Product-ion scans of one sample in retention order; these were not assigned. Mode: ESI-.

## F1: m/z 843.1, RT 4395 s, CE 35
593.1 / 999

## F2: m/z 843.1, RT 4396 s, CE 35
590.0 / 75
591.2 / 999
592.2 / 419
593.4 / 107
601.1 / 39
646.1 / 60
774.4 / 43
794.2 / 58
796.7 / 67
825.2 / 59

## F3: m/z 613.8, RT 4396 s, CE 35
440.6 / 233
497.5 / 178
545.7 / 219
554.5 / 381
567.2 / 999
569.4 / 592
570.1 / 622
585.1 / 470
586.2 / 576
592.3 / 203

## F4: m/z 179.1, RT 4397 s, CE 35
113.1 / 432
123.1 / 113
135.1 / 524
151.1 / 999
161.2 / 141

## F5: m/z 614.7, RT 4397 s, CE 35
495.2 / 129
509.4 / 139
522.5 / 123
525.1 / 126
553.3 / 352
557.6 / 133
568.4 / 214
570.1 / 349
571.0 / 999
592.2 / 121

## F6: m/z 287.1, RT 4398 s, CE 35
125.0 / 64
142.9 / 32
242.4 / 35
243.1 / 40
251.1 / 999
268.7 / 42
269.3 / 144

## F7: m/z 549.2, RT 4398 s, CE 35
437.8 / 37
467.0 / 40
469.4 / 36
481.3 / 64
503.2 / 999
505.4 / 120

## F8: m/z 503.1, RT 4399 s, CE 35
160.8 / 30
178.9 / 36
251.1 / 999
323.2 / 78
341.0 / 81
440.6 / 31
456.5 / 68
484.5 / 125
485.4 / 47

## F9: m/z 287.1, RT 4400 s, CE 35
161.0 / 44
179.2 / 35
243.1 / 45
251.1 / 999
269.2 / 168

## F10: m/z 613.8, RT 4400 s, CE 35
252.2 / 358
507.5 / 296
523.4 / 448
530.1 / 371
545.1 / 299
554.3 / 294
567.1 / 690
568.7 / 911
569.4 / 999
595.4 / 429

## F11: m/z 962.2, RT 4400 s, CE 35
456.1 / 601
604.2 / 378
696.2 / 440
709.6 / 385
710.4 / 882
711.6 / 738
722.2 / 248
914.0 / 999
931.6 / 364
932.8 / 465

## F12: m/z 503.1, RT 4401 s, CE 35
161.0 / 53
221.1 / 68
251.1 / 999
323.2 / 75
341.1 / 52
440.3 / 147
456.4 / 156
457.3 / 102
484.5 / 394
485.4 / 59

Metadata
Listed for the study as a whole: food metagenome, blank sample
Acquired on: LTQ-FT (Thermo Fisher Scientific)
Sample: organism: food metagenome; food: Honey
Study: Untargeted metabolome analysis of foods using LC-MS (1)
